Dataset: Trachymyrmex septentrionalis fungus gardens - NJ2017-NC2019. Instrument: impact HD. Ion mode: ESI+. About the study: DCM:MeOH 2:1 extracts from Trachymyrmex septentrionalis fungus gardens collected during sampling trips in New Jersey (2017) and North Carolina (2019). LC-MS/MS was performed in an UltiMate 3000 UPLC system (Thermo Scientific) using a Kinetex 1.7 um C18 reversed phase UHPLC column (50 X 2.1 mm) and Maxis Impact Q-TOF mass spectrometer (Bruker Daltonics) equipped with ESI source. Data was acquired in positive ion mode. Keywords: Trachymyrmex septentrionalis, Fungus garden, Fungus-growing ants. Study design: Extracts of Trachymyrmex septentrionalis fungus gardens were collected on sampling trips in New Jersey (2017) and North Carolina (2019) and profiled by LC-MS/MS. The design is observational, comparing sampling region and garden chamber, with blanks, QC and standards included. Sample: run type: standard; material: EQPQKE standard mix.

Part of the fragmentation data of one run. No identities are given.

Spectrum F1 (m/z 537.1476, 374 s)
[73.0134, 13]
[223.0474, 56]
[224.0486, 12]
[225.0272, 46]
[266.9859, 23]
[281.0388, 16]
[284.9975, 73]
[285.9978, 19]
[299.0506, 56]
[300.0510, 15]
[355.0613, 100]
[356.0621, 36]
[357.0594, 21]
[371.0934, 15]

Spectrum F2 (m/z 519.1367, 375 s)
[147.0426, 11]
[149.0220, 31]
[167.0346, 32]
[225.0268, 11]
[239.0790, 9]
[281.0387, 33]
[282.0393, 8]
[283.0217, 9]
[299.0504, 100]
[300.0510, 28]
[301.0496, 14]
[326.9568, 9]
[344.9673, 23]
[359.0187, 9]

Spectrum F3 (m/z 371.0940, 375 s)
[73.0133, 32]
[91.0271, 12]
[149.0219, 11]
[167.0347, 10]
[266.9864, 43]
[267.9862, 10]
[268.9663, 35]
[281.0385, 14]
[283.0188, 17]
[284.9976, 100]
[285.9982, 24]
[286.9951, 13]
[299.0510, 43]
[303.0092, 12]

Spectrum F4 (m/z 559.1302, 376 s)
[223.0473, 7]
[224.0477, 3]
[225.0427, 6]
[227.0250, 4]
[285.9973, 3]
[286.9953, 5]
[299.0507, 5]
[300.0505, 3]
[301.0486, 6]
[355.0609, 3]
[356.0622, 4]
[357.0593, 9]
[358.0612, 4]
[559.1293, 100]

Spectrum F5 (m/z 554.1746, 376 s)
[223.0475, 98]
[224.0482, 20]
[225.0275, 62]
[266.9865, 18]
[281.0390, 22]
[284.9979, 59]
[285.9988, 16]
[296.3198, 52]
[299.0504, 83]
[300.0514, 24]
[355.0611, 100]
[356.0620, 38]
[357.0591, 21]
[552.6064, 94]

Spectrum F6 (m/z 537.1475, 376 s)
[73.0136, 14]
[223.0472, 63]
[224.0474, 12]
[225.0273, 57]
[266.9860, 21]
[281.0388, 14]
[284.9976, 81]
[285.9988, 20]
[299.0508, 66]
[300.0511, 17]
[355.0615, 100]
[356.0625, 34]
[357.0596, 19]
[371.0927, 14]

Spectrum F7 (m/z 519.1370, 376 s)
[149.0216, 26]
[167.0340, 30]
[225.0272, 10]
[239.0800, 8]
[281.0378, 32]
[283.0221, 10]
[299.0511, 100]
[300.0490, 27]
[301.0479, 11]
[344.9661, 22]
[345.9717, 7]
[359.0176, 11]
[516.3929, 34]
[517.3917, 10]

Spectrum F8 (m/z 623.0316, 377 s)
[289.9323, 6]
[331.9442, 11]
[351.9509, 7]
[393.9647, 20]
[413.9706, 12]
[415.9668, 11]
[455.9843, 18]
[457.9780, 5]
[475.9903, 21]
[477.9856, 30]
[540.0045, 81]
[541.0078, 11]
[558.0143, 26]
[623.0316, 100]

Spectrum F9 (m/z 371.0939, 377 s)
[73.0137, 22]
[167.0354, 11]
[225.0237, 8]
[266.9861, 36]
[267.9862, 9]
[268.9651, 21]
[281.0398, 11]
[283.0199, 12]
[284.9988, 100]
[285.9983, 19]
[286.9945, 9]
[299.0510, 32]
[300.0515, 12]
[368.4170, 9]

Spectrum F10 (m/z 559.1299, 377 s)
[223.0486, 7]
[224.0478, 5]
[225.0262, 8]
[227.0273, 4]
[284.9986, 7]
[285.9970, 4]
[286.9958, 4]
[299.0543, 5]
[301.0478, 10]
[302.0470, 3]
[355.0638, 4]
[357.0610, 11]
[358.0605, 5]
[559.1294, 100]

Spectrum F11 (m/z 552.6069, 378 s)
[223.0472, 4]
[225.0274, 3]
[282.3040, 3]
[284.9977, 2]
[296.3203, 57]
[297.3232, 12]
[299.0507, 4]
[300.3158, 5]
[355.0613, 5]
[356.0639, 2]
[534.5950, 9]
[535.6014, 4]
[550.6254, 5]
[552.6067, 100]

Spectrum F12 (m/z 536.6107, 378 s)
[223.0464, 10]
[225.0269, 6]
[266.9868, 3]
[281.0381, 3]
[284.3241, 3]
[284.9990, 9]
[285.9976, 2]
[299.0507, 9]
[341.0100, 3]
[355.0618, 13]
[356.0616, 3]
[357.0642, 3]
[359.0211, 6]
[536.6110, 100]

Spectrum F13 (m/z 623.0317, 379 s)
[289.9318, 6]
[331.9453, 10]
[351.9525, 8]
[393.9650, 18]
[413.9706, 13]
[415.9663, 11]
[455.9844, 18]
[457.9798, 6]
[475.9906, 20]
[477.9862, 35]
[540.0045, 87]
[541.0065, 11]
[558.0153, 28]
[623.0325, 100]

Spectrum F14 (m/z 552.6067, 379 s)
[223.0481, 3]
[225.0273, 2]
[282.3025, 2]
[296.3206, 54]
[297.3238, 15]
[299.0516, 2]
[300.3162, 4]
[355.0617, 3]
[534.5964, 8]
[535.6019, 3]
[550.6255, 6]
[552.6073, 100]

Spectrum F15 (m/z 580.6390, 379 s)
[268.2867, 6]
[269.2905, 2]
[296.3198, 18]
[297.3249, 4]
[300.3150, 2]
[324.3543, 15]
[325.3567, 5]
[328.3486, 2]
[352.3871, 7]
[353.3881, 2]
[562.6271, 8]
[563.6333, 3]
[578.6590, 12]
[580.6381, 100]

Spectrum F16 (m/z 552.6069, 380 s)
[282.3031, 2]
[296.3203, 61]
[297.3239, 13]
[300.3156, 5]
[534.5948, 9]
[535.5999, 4]
[550.6276, 6]
[552.6064, 100]

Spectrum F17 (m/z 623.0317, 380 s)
[289.9307, 7]
[331.9448, 10]
[351.9518, 7]
[393.9632, 18]
[413.9716, 11]
[415.9674, 13]
[455.9827, 17]
[457.9783, 5]
[475.9899, 21]
[477.9856, 33]
[540.0037, 87]
[541.0063, 9]
[558.0150, 28]
[623.0316, 100]

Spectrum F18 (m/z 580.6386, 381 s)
[268.2878, 7]
[272.2824, 1]
[296.3204, 15]
[297.3214, 3]
[300.3129, 2]
[324.3531, 15]
[325.3564, 5]
[328.3528, 2]
[352.3857, 5]
[353.3877, 1]
[562.6265, 6]
[563.6304, 3]
[578.6579, 11]
[580.6387, 100]

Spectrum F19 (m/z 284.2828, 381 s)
[74.0289, 4]
[102.0634, 7]
[267.9900, 4]
[284.2829, 100]

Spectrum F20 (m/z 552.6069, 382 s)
[282.3033, 2]
[296.3203, 58]
[297.3240, 12]
[300.3153, 6]
[534.5966, 8]
[535.5992, 3]
[550.6280, 6]
[552.6062, 100]

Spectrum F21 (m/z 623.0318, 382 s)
[289.9311, 5]
[331.9438, 8]
[351.9520, 6]
[393.9638, 17]
[413.9706, 10]
[415.9655, 9]
[455.9834, 14]
[457.9797, 5]
[475.9891, 19]
[477.9854, 30]
[540.0032, 81]
[541.0060, 8]
[558.0137, 26]
[623.0308, 100]

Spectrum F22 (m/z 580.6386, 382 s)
[268.2871, 9]
[269.2904, 1]
[296.3202, 16]
[297.3246, 5]
[300.3154, 2]
[324.3530, 14]
[325.3581, 5]
[328.3448, 2]
[352.3858, 7]
[353.3905, 2]
[562.6270, 6]
[563.6273, 4]
[578.6581, 9]
[580.6381, 100]

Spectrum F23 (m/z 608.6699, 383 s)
[282.3041, 1]
[296.3187, 20]
[297.3248, 5]
[300.3173, 2]
[324.3505, 1]
[338.3682, 1]
[352.3860, 19]
[353.3896, 4]
[356.3813, 1]
[357.3837, 1]
[590.6610, 5]
[591.6650, 2]
[606.6587, 2]
[608.6699, 100]

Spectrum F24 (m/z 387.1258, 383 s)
[147.0424, 35]
[149.0221, 83]
[150.0234, 15]
[167.0340, 78]
[168.0356, 12]
[223.0489, 10]
[225.0271, 30]
[265.0071, 7]
[281.0385, 27]
[283.0191, 22]
[284.0194, 8]
[299.0506, 100]
[300.0529, 26]
[301.0474, 16]

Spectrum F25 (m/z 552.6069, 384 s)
[282.3018, 2]
[296.3198, 52]
[297.3242, 10]
[300.3152, 6]
[301.3169, 2]
[534.5945, 8]
[535.5991, 3]
[550.6256, 4]
[552.6063, 100]

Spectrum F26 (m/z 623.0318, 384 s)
[331.9449, 9]
[351.9514, 6]
[373.9572, 4]
[393.9646, 16]
[413.9719, 11]
[415.9671, 11]
[455.9830, 15]
[457.9788, 5]
[475.9894, 19]
[477.9856, 31]
[540.0040, 81]
[541.0064, 9]
[558.0143, 26]
[623.0318, 100]

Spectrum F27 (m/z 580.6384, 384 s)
[268.2869, 7]
[269.2925, 2]
[296.3209, 18]
[297.3256, 5]
[300.3156, 2]
[324.3526, 17]
[325.3563, 5]
[328.3468, 2]
[352.3878, 6]
[353.3919, 2]
[562.6279, 6]
[563.6332, 2]
[578.6595, 10]
[580.6381, 100]

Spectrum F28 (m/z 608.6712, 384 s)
[282.3064, 1]
[296.3204, 19]
[297.3232, 3]
[298.3272, 1]
[300.3158, 2]
[324.3536, 1]
[338.3706, 1]
[352.3853, 19]
[353.3898, 5]
[356.3817, 2]
[590.6599, 6]
[591.6660, 4]
[606.6544, 3]
[608.6702, 100]

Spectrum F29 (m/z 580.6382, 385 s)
[268.2873, 6]
[269.2924, 1]
[296.3204, 15]
[297.3216, 4]
[300.3151, 2]
[324.3533, 17]
[325.3578, 4]
[328.3491, 2]
[352.3882, 6]
[353.3908, 2]
[562.6282, 7]
[563.6338, 3]
[578.6589, 11]
[580.6391, 100]

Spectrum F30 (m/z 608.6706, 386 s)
[296.3202, 21]
[297.3227, 5]
[300.3140, 2]
[324.3514, 1]
[338.3675, 1]
[352.3862, 19]
[353.3893, 6]
[356.3797, 2]
[357.3851, 1]
[590.6592, 5]
[591.6628, 3]
[592.6667, 1]
[606.6559, 2]
[608.6713, 100]

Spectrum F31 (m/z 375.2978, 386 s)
[157.0792, 38]
[195.0978, 32]
[197.1133, 16]
[208.1083, 23]
[209.1136, 31]
[210.1209, 15]
[222.1219, 16]
[223.1316, 44]
[234.1226, 13]
[235.1331, 51]
[249.1490, 94]
[250.1569, 78]
[251.1648, 37]
[375.2963, 100]

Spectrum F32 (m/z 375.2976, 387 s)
[157.0789, 27]
[195.0995, 20]
[207.0984, 14]
[208.1064, 21]
[209.1138, 31]
[211.1286, 23]
[221.1171, 13]
[222.1219, 14]
[223.1300, 22]
[235.1322, 68]
[249.1486, 75]
[250.1561, 85]
[251.1664, 36]
[375.2961, 100]

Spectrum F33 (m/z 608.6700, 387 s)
[282.3024, 1]
[296.3201, 20]
[297.3225, 4]
[298.3283, 1]
[300.3153, 3]
[301.3169, 1]
[338.3708, 1]
[352.3858, 20]
[353.3898, 4]
[356.3790, 2]
[590.6585, 7]
[591.6619, 3]
[606.6555, 2]
[608.6694, 100]

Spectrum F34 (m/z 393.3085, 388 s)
[157.0799, 66]
[195.0983, 38]
[207.1000, 23]
[208.1062, 23]
[209.1143, 29]
[211.1321, 28]
[223.1322, 41]
[234.1248, 29]
[235.1325, 65]
[249.1508, 100]
[250.1560, 81]
[251.1637, 65]
[375.2969, 69]
[376.3011, 24]

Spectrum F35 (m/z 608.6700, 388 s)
[296.3203, 23]
[297.3243, 3]
[298.3287, 1]
[300.3153, 3]
[324.3514, 1]
[338.3674, 1]
[352.3858, 22]
[353.3878, 6]
[356.3787, 2]
[357.3823, 1]
[590.6575, 7]
[591.6621, 4]
[606.6544, 2]
[608.6697, 100]

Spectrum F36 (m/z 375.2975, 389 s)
[157.0782, 32]
[195.0988, 32]
[207.0966, 14]
[208.1104, 22]
[209.1132, 21]
[210.1248, 17]
[211.1315, 24]
[223.1326, 36]
[235.1328, 54]
[236.1392, 18]
[249.1495, 74]
[250.1570, 81]
[251.1644, 52]
[375.2975, 100]

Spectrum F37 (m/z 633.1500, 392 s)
[223.0473, 6]
[225.0432, 4]
[284.9976, 4]
[286.9968, 5]
[299.0514, 4]
[300.0518, 3]
[301.0485, 5]
[355.0620, 7]
[356.0621, 7]
[357.0597, 13]
[358.0599, 4]
[361.0180, 3]
[373.0900, 3]
[633.1505, 100]

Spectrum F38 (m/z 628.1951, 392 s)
[223.0479, 49]
[224.0484, 10]
[225.0277, 23]
[266.9859, 10]
[281.0385, 12]
[284.9983, 37]
[285.9986, 10]
[299.0512, 47]
[300.0515, 13]
[355.0619, 100]
[356.0625, 35]
[357.0601, 22]
[359.0211, 26]
[371.0931, 20]

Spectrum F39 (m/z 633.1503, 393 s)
[223.0475, 6]
[224.0492, 3]
[225.0423, 4]
[284.9978, 4]
[286.9955, 4]
[299.0508, 4]
[300.0518, 3]
[301.0481, 5]
[355.0617, 6]
[356.0623, 5]
[357.0601, 12]
[358.0597, 3]
[361.0188, 3]
[633.1497, 100]

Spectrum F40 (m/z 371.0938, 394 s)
[73.0133, 20]
[149.0215, 8]
[167.0347, 10]
[266.9858, 44]
[267.9863, 9]
[268.9662, 28]
[281.0386, 13]
[283.0188, 12]
[284.9975, 100]
[285.9981, 20]
[286.9950, 15]
[299.0502, 38]
[300.0517, 9]
[303.0082, 10]

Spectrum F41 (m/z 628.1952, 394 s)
[223.0474, 49]
[224.0481, 11]
[225.0274, 23]
[266.9858, 11]
[281.0391, 12]
[284.9977, 37]
[285.9976, 9]
[299.0507, 45]
[300.0514, 12]
[355.0613, 100]
[356.0621, 35]
[357.0592, 19]
[359.0205, 24]
[371.0933, 20]

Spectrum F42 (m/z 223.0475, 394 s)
[73.0139, 5]
[151.0014, 6]
[169.0139, 8]
[190.9821, 59]
[191.9824, 11]
[192.9786, 5]
[196.9561, 5]
[207.0146, 73]
[208.0156, 12]
[208.9944, 100]
[209.9951, 16]
[210.9918, 8]
[214.9675, 3]

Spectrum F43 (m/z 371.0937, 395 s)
[73.0133, 26]
[149.0221, 10]
[167.0345, 11]
[266.9863, 43]
[267.9861, 10]
[268.9659, 33]
[281.0391, 12]
[283.0188, 13]
[284.9979, 100]
[285.9981, 23]
[286.9956, 14]
[299.0505, 42]
[300.0515, 10]
[303.0086, 10]

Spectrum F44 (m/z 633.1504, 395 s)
[223.0475, 6]
[224.0483, 3]
[225.0420, 4]
[284.9982, 4]
[286.9958, 4]
[299.0510, 4]
[300.0516, 3]
[301.0493, 5]
[355.0609, 7]
[356.0618, 6]
[357.0596, 12]
[358.0599, 4]
[361.0186, 3]
[633.1490, 100]

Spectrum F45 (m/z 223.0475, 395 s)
[73.0135, 4]
[132.9889, 3]
[151.0020, 7]
[169.0140, 9]
[190.9823, 62]
[191.9835, 10]
[192.9800, 5]
[196.9571, 5]
[207.0150, 78]
[208.0156, 12]
[208.9947, 100]
[209.9951, 16]
[210.9922, 9]
[214.9695, 4]

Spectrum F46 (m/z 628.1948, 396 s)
[223.0476, 49]
[224.0483, 10]
[225.0273, 24]
[266.9861, 11]
[281.0388, 13]
[284.9980, 39]
[285.9978, 10]
[299.0508, 45]
[300.0514, 12]
[355.0614, 100]
[356.0624, 34]
[357.0596, 20]
[359.0204, 25]
[371.0937, 19]

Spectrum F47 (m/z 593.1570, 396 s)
[73.0134, 15]
[149.0218, 21]
[167.0341, 22]
[221.0679, 18]
[239.0797, 46]
[266.9857, 22]
[281.0386, 13]
[284.9977, 79]
[285.9979, 22]
[299.0505, 52]
[355.0611, 100]
[356.0623, 34]
[357.0595, 19]
[418.9902, 18]

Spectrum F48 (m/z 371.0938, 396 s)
[73.0136, 27]
[91.0271, 10]
[149.0221, 10]
[167.0347, 12]
[266.9862, 43]
[267.9866, 10]
[268.9668, 34]
[281.0392, 13]
[283.0187, 16]
[284.9981, 100]
[285.9985, 23]
[286.9955, 14]
[299.0504, 41]
[300.0513, 11]

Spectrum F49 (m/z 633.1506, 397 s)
[223.0475, 5]
[224.0485, 3]
[225.0431, 4]
[284.9980, 4]
[286.9961, 3]
[299.0512, 4]
[300.0518, 2]
[301.0486, 4]
[355.0623, 6]
[356.0623, 5]
[357.0601, 11]
[358.0604, 3]
[361.0193, 3]
[633.1505, 100]

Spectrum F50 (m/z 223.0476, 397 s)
[73.0137, 5]
[151.0009, 5]
[169.0138, 9]
[190.9822, 61]
[191.9836, 10]
[192.9795, 4]
[196.9576, 5]
[207.0150, 69]
[208.0156, 12]
[208.9946, 100]
[209.9951, 15]
[210.9922, 7]
[214.9696, 4]

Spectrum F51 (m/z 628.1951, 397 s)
[223.0476, 49]
[224.0486, 10]
[225.0279, 24]
[266.9861, 11]
[281.0392, 13]
[284.9982, 39]
[285.9985, 10]
[299.0508, 49]
[300.0518, 12]
[355.0618, 100]
[356.0630, 34]
[357.0601, 20]
[359.0206, 24]
[371.0934, 19]

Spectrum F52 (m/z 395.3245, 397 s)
[69.0359, 42]
[83.0536, 41]
[143.0615, 32]
[157.0789, 65]
[169.0804, 34]
[171.0961, 37]
[197.1140, 49]
[199.1297, 52]
[211.1317, 100]
[213.1468, 36]
[223.1324, 35]
[251.1654, 81]
[253.1813, 41]
[377.3136, 37]

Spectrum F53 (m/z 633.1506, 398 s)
[223.0472, 9]
[224.0486, 5]
[225.0429, 6]
[284.9980, 6]
[285.9984, 4]
[286.9961, 7]
[299.0515, 7]
[300.0521, 4]
[301.0489, 7]
[355.0607, 10]
[356.0625, 9]
[357.0598, 19]
[358.0593, 5]
[633.1499, 100]

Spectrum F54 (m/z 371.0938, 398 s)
[73.0140, 24]
[91.0275, 7]
[149.0230, 7]
[167.0342, 11]
[169.0138, 7]
[266.9852, 34]
[268.9658, 28]
[281.0393, 12]
[283.0214, 14]
[284.9978, 100]
[285.9984, 17]
[286.9956, 13]
[299.0502, 29]
[300.0501, 11]

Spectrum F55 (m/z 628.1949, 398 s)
[223.0473, 47]
[224.0483, 11]
[225.0274, 27]
[266.9859, 9]
[281.0383, 13]
[284.9982, 43]
[285.9984, 10]
[299.0508, 56]
[300.0518, 14]
[355.0615, 100]
[356.0618, 34]
[357.0599, 19]
[359.0199, 23]
[371.0927, 19]

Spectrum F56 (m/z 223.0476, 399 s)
[73.0146, 9]
[132.9866, 5]
[169.0134, 9]
[190.9828, 64]
[191.9869, 7]
[192.9837, 5]
[194.9757, 6]
[196.9564, 12]
[198.9753, 5]
[207.0157, 68]
[208.0148, 8]
[208.9955, 100]
[209.9999, 12]
[210.9968, 7]

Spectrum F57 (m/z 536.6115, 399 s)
[223.0468, 1]
[282.3052, 1]
[284.3192, 4]
[285.0010, 1]
[285.3225, 1]
[296.3194, 2]
[299.0505, 1]
[355.0601, 1]
[520.5728, 1]
[534.5919, 1]
[536.6114, 100]

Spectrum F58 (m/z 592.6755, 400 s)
[147.0420, 1]
[149.0206, 2]
[167.0343, 1]
[221.0696, 1]
[239.0812, 2]
[266.9861, 1]
[284.9983, 3]
[299.0526, 3]
[300.0497, 1]
[355.0597, 4]
[357.0571, 1]
[400.9749, 1]
[418.9883, 2]
[592.6750, 100]

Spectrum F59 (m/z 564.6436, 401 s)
[284.3221, 1]
[312.3537, 1]
[561.1303, 1]
[561.3627, 1]
[562.1241, 1]
[564.6440, 100]

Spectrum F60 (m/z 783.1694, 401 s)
[184.0521, 3]
[223.0483, 6]
[225.0432, 2]
[299.0549, 4]
[300.0507, 3]
[301.0496, 3]
[355.0633, 6]
[356.0630, 6]
[357.0583, 6]
[358.0608, 2]
[361.0208, 2]
[431.0811, 2]
[781.2047, 2]
[783.1695, 100]

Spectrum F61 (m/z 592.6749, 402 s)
[147.0424, 1]
[162.8886, 1]
[266.9874, 1]
[284.3204, 1]
[284.9986, 1]
[299.0500, 1]
[340.3856, 1]
[352.3833, 1]
[355.0622, 1]
[400.9786, 1]
[418.9923, 1]
[589.4186, 1]
[590.6653, 1]
[592.6747, 100]

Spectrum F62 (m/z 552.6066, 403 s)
[282.3035, 2]
[296.3202, 63]
[297.3239, 14]
[300.3150, 7]
[534.5949, 9]
[535.5991, 4]
[550.6270, 6]
[552.6061, 100]

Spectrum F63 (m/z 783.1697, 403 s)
[184.0553, 5]
[223.0478, 3]
[224.0506, 2]
[225.0288, 2]
[299.0536, 3]
[301.0479, 2]
[355.0633, 7]
[356.0636, 5]
[357.0589, 7]
[358.0586, 3]
[359.0171, 2]
[361.0157, 2]
[781.2065, 2]
[783.1697, 100]

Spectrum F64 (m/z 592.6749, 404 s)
[239.0789, 1]
[267.2567, 1]
[282.3060, 1]
[284.9951, 1]
[352.3880, 1]
[355.0633, 1]
[590.6594, 2]
[592.6749, 100]

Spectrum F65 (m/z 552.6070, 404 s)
[282.3041, 2]
[296.3205, 58]
[297.3237, 12]
[300.3149, 6]
[534.5958, 9]
[535.5970, 3]
[550.6270, 6]
[552.6068, 100]

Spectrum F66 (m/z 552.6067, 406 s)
[282.3042, 2]
[296.3204, 53]
[297.3235, 11]
[300.3148, 6]
[534.5950, 8]
[535.6002, 3]
[550.6270, 5]
[552.6060, 100]

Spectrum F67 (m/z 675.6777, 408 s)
[97.0715, 5]
[111.0894, 4]
[114.0640, 4]
[128.0818, 4]
[135.0922, 5]
[142.0987, 3]
[149.1090, 5]
[163.1264, 4]
[303.2941, 15]
[304.2969, 4]
[321.3053, 26]
[322.3087, 7]
[338.3327, 100]
[339.3365, 23]

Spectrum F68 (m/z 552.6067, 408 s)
[282.3039, 2]
[296.3201, 54]
[297.3240, 13]
[300.3153, 6]
[301.3189, 2]
[534.5958, 8]
[535.5994, 4]
[550.6267, 5]
[552.6061, 100]

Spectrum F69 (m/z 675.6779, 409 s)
[95.0558, 4]
[97.0716, 7]
[111.0891, 5]
[114.0646, 4]
[121.0751, 4]
[135.0929, 6]
[149.1098, 5]
[240.2169, 4]
[303.2950, 16]
[304.2965, 4]
[321.3054, 27]
[322.3082, 7]
[338.3327, 100]
[339.3360, 26]

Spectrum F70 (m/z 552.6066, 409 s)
[282.3034, 2]
[296.3205, 53]
[297.3240, 12]
[300.3157, 6]
[534.5953, 8]
[535.6008, 3]
[550.6255, 5]
[552.6064, 100]

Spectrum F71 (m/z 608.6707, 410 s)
[282.3044, 1]
[296.3200, 19]
[297.3241, 5]
[300.3159, 3]
[324.3543, 1]
[338.3690, 1]
[352.3857, 18]
[353.3878, 5]
[356.3801, 2]
[590.6602, 7]
[591.6614, 3]
[592.6637, 1]
[606.6575, 1]
[608.6700, 100]

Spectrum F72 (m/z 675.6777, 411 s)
[97.0713, 5]
[109.0735, 3]
[111.0889, 4]
[114.0642, 4]
[128.0815, 4]
[135.0921, 5]
[149.1095, 6]
[163.1267, 4]
[303.2938, 17]
[304.2969, 4]
[321.3053, 28]
[322.3083, 7]
[338.3323, 100]
[339.3358, 24]

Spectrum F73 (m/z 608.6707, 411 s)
[282.3047, 1]
[296.3203, 17]
[297.3234, 3]
[300.3157, 2]
[324.3535, 1]
[338.3696, 1]
[352.3857, 17]
[353.3902, 6]
[356.3794, 1]
[357.3819, 1]
[590.6603, 6]
[591.6636, 3]
[606.6575, 2]
[608.6696, 100]

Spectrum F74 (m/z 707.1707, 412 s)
[223.0473, 6]
[284.9973, 4]
[299.0513, 6]
[300.0515, 4]
[301.0487, 4]
[355.0615, 9]
[356.0619, 8]
[357.0605, 15]
[358.0599, 4]
[359.0199, 4]
[361.0185, 6]
[373.0906, 4]
[431.0817, 4]
[707.1701, 100]

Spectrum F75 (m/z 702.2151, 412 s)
[223.0475, 42]
[225.0276, 17]
[281.0389, 13]
[284.9981, 30]
[299.0510, 49]
[300.0518, 13]
[341.0091, 13]
[355.0618, 100]
[356.0622, 36]
[357.0598, 19]
[359.0208, 43]
[360.0212, 15]
[371.0938, 26]
[429.0836, 23]

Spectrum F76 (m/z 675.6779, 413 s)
[83.0537, 7]
[97.0731, 8]
[114.0645, 6]
[135.0926, 7]
[149.1091, 9]
[170.1323, 7]
[303.2931, 16]
[321.3049, 39]
[322.3102, 6]
[338.3323, 100]
[339.3347, 35]
[361.0187, 11]
[362.0169, 10]
[363.0158, 10]

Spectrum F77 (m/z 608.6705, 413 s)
[282.3036, 1]
[296.3199, 20]
[297.3232, 5]
[300.3157, 2]
[324.3538, 1]
[338.3689, 1]
[352.3858, 18]
[353.3901, 4]
[356.3803, 2]
[357.3831, 1]
[590.6604, 6]
[591.6632, 3]
[606.6553, 2]
[608.6706, 100]

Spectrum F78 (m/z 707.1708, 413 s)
[223.0475, 6]
[284.9983, 3]
[299.0515, 5]
[300.0516, 3]
[301.0490, 4]
[355.0617, 9]
[356.0620, 7]
[357.0599, 12]
[358.0604, 3]
[359.0209, 4]
[360.0215, 3]
[361.0188, 5]
[431.0822, 3]
[707.1705, 100]

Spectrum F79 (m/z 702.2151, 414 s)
[223.0476, 41]
[225.0278, 16]
[281.0387, 14]
[284.9980, 29]
[299.0510, 46]
[300.0513, 12]
[341.0088, 14]
[355.0619, 100]
[356.0626, 35]
[357.0600, 20]
[359.0206, 43]
[360.0210, 14]
[371.0938, 26]
[429.0834, 24]

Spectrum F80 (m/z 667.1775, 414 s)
[149.0221, 19]
[167.0343, 19]
[221.0683, 10]
[225.0270, 26]
[239.0801, 26]
[284.9977, 19]
[299.0509, 18]
[341.0091, 31]
[355.0619, 29]
[356.0624, 10]
[359.0205, 100]
[360.0213, 31]
[361.0185, 18]
[429.0834, 25]

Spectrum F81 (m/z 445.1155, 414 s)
[73.0133, 24]
[147.0422, 20]
[149.0219, 58]
[167.0343, 55]
[225.0271, 59]
[226.0284, 12]
[324.9768, 18]
[341.0088, 35]
[342.0091, 13]
[342.9906, 24]
[343.9896, 9]
[359.0205, 100]
[360.0215, 33]
[361.0181, 20]

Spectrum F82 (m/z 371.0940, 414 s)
[73.0138, 21]
[91.0269, 10]
[167.0340, 10]
[266.9861, 44]
[267.9865, 12]
[268.9664, 29]
[281.0401, 12]
[283.0184, 11]
[284.9976, 100]
[285.9983, 24]
[286.9951, 13]
[299.0508, 39]
[300.0511, 11]
[303.0092, 9]

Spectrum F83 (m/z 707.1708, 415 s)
[223.0477, 5]
[225.0423, 3]
[284.9984, 4]
[299.0518, 5]
[300.0522, 3]
[301.0489, 4]
[355.0618, 8]
[356.0624, 7]
[357.0603, 12]
[358.0607, 3]
[359.0214, 3]
[361.0189, 5]
[431.0818, 3]
[707.1707, 100]

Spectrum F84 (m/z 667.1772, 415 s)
[149.0220, 20]
[167.0347, 20]
[221.0683, 12]
[225.0272, 27]
[239.0803, 26]
[284.9980, 19]
[299.0510, 18]
[341.0092, 34]
[342.0097, 11]
[355.0619, 28]
[359.0208, 100]
[360.0213, 33]
[361.0192, 18]
[429.0837, 23]

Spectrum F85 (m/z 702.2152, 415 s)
[223.0475, 41]
[225.0277, 17]
[281.0390, 15]
[284.9978, 30]
[299.0509, 47]
[300.0517, 12]
[341.0092, 14]
[355.0617, 100]
[356.0622, 35]
[357.0596, 19]
[359.0206, 44]
[360.0210, 14]
[371.0934, 24]
[429.0835, 22]

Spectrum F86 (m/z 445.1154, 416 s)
[73.0135, 28]
[147.0424, 23]
[149.0221, 58]
[167.0347, 70]
[225.0272, 66]
[226.0272, 13]
[299.0514, 12]
[324.9770, 20]
[341.0092, 32]
[342.0093, 13]
[342.9902, 29]
[359.0202, 100]
[360.0211, 37]
[361.0177, 21]

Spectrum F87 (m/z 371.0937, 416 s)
[73.0132, 20]
[149.0220, 9]
[167.0345, 11]
[266.9863, 39]
[267.9881, 9]
[268.9662, 25]
[281.0388, 10]
[283.0202, 10]
[284.9977, 100]
[285.9982, 20]
[286.9949, 13]
[299.0505, 42]
[300.0507, 9]
[303.0095, 9]

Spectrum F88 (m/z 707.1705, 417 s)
[223.0476, 5]
[284.9979, 3]
[299.0516, 5]
[300.0518, 3]
[301.0486, 4]
[355.0622, 8]
[356.0625, 6]
[357.0602, 11]
[358.0603, 3]
[359.0200, 4]
[360.0208, 3]
[361.0186, 5]
[431.0808, 3]
[707.1702, 100]

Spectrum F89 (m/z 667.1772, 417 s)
[73.0133, 12]
[149.0220, 21]
[167.0344, 20]
[221.0681, 12]
[225.0270, 27]
[239.0800, 26]
[284.9978, 20]
[299.0506, 19]
[341.0089, 34]
[355.0620, 28]
[359.0204, 100]
[360.0211, 32]
[361.0186, 18]
[429.0835, 23]

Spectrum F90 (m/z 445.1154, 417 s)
[73.0136, 26]
[147.0425, 21]
[149.0219, 55]
[167.0346, 52]
[207.0150, 10]
[225.0272, 58]
[226.0273, 11]
[324.9770, 16]
[341.0089, 36]
[342.0089, 12]
[342.9900, 23]
[359.0209, 100]
[360.0206, 35]
[361.0186, 21]

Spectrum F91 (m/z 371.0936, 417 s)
[73.0134, 24]
[91.0274, 10]
[149.0220, 9]
[167.0351, 10]
[266.9860, 44]
[268.9662, 29]
[281.0385, 14]
[283.0185, 10]
[284.9979, 100]
[285.9972, 19]
[286.9958, 14]
[299.0503, 43]
[300.0505, 9]
[303.0110, 13]
